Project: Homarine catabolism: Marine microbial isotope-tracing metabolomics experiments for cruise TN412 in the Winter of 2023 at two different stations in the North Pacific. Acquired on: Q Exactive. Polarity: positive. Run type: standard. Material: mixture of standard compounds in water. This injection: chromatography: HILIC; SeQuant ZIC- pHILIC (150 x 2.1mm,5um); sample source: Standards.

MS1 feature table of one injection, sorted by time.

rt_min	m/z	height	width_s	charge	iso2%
2.29	87.056	2.1e5	4	-	-
2.29	89.071	2.0e5	4	-	-
2.29	103.087	1.9e5	5	-	-
2.29	142.086	1.9e5	5	-	-
2.29	87.092	1.9e5	4	-	-
2.29	114.066	1.8e5	4	-	-
2.29	232.119	1.7e5	4	-	-
2.29	249.145	1.7e5	5	-	-
2.29	144.077	1.7e5	4	-	-
2.29	109.076	1.6e5	5	-	-
2.29	129.102	1.5e5	7	-	-
2.29	153.077	1.5e5	6	-	-
2.29	195.124	1.5e5	5	-	-
2.29	195.088	1.4e5	4	-	-
2.29	236.114	1.4e5	4	-	-
2.29	234.135	1.4e5	7	-	-
2.29	172.108	1.3e5	3	-	-
2.29	99.092	1.3e5	4	-	-
2.29	204.124	1.2e5	5	-	-
2.29	228.123	1.1e5	6	-	-
2.29	129.066	1.0e5	5	-	-
2.29	157.097	8.9e4	6	-	-
2.29	139.018	8.8e4	26	-	-
2.29	111.067	8.4e4	6	-	-
2.29	96.056	8.0e4	6	-	-
2.29	69.045	7.9e4	5	-	-
2.29	123.056	7.7e4	6	-	-
2.29	141.102	7.6e4	4	-	-
2.29	107.061	7.5e4	6	-	-
2.29	84.045	7.4e4	4	-	-
2.29	206.140	6.9e4	3	-	-
2.29	217.107	6.9e4	5	-	-
2.29	262.142	6.3e4	6	-	-
2.29	198.124	5.5e4	6	-	-
2.29	96.045	5.5e4	5	-	-
2.29	230.140	5.4e4	14	-	-
2.29	105.045	4.9e4	79	-	-
2.29	116.071	4.2e4	30	-	-
2.29	139.050	3.2e4	15	-	-
2.29	248.164	3.0e4	6	-	-
2.29	68.050	2.9e4	10	-	-
2.29	245.150	2.7e4	8	-	-
2.31	186.076	1.1e5	6	-	-
2.31	154.086	3.1e4	28	-	-
2.32	168.946	7.6e4	30	-	-
2.32	274.910	6.2e4	17	-	-
2.32	105.074	5.1e4	19	-	-
2.32	256.059	4.7e4	37	-	-
2.32	112.421	4.2e4	15	-	-
2.32	131.118	3.1e4	54	-	-
2.32	330.264	2.7e4	17	-	-
2.32	172.097	2.7e4	20	-	-
2.34	225.207	1.5e5	43	1	-
2.34	164.067	1.3e5	21	-	-
2.34	152.047	4.1e4	15	-	-
2.34	252.025	4.0e4	11	-	-
2.35	234.918	1.0e5	26	-	-
2.35	186.944	3.3e4	18	-	-
2.35	60.056	2.5e4	29	-	-
2.37	329.280	4.9e4	56	-	-
2.37	122.097	3.3e4	19	-	-
2.37	155.012	3.0e4	14	-	-
2.39	212.033	7.8e4	39	-	-
2.39	97.992	6.6e4	21	-	-
2.39	362.023	3.8e4	36	-	-
2.39	144.927	3.4e4	36	-	-
2.40	352.072	2.8e4	19	-	-
2.40	318.028	2.7e4	20	-	-
2.40	196.080	2.6e4	25	-	-
2.42	111.039	2.8e4	7	-	-
2.43	112.062	2.7e4	23	-	-
2.46	94.046	9.0e4	52	-	-
2.46	141.051	5.1e4	18	-	-
2.46	213.094	4.1e4	29	-	-
2.46	334.944	3.8e4	46	-	-
2.46	164.136	3.3e4	24	-	-
2.46	216.095	3.2e4	84	-	-
2.48	151.061	1.5e5	19	-	-
2.48	445.165	3.4e4	54	-	-
2.48	319.054	3.3e4	34	-	-
2.48	160.097	2.9e4	12	-	-
2.48	199.180	2.9e4	11	-	-
2.49	420.146	2.8e4	17	-	-
2.49	60.058	2.7e4	16	-	-
2.51	112.175	5.8e4	6	-	-
2.52	118.123	2.5e4	26	-	-
2.54	65.027	2.6e4	22	-	-
2.55	112.421	4.4e4	7	-	-
2.55	310.310	2.7e4	19	-	-
2.57	207.018	2.5e4	16	-	-
2.59	158.081	2.4e4	20	-	-
2.60	112.051	4.9e4	20	-	-
2.60	89.060	3.1e4	6	-	-
2.62	153.139	3.6e4	65	-	-
2.62	239.149	2.8e4	11	-	-
2.63	139.988	3.2e4	23	-	-
2.63	168.069	2.5e4	14	-	-
2.66	166.975	5.1e4	18	-	-
2.66	135.102	2.7e4	27	-	-
2.68	199.180	3.3e4	29	-	-
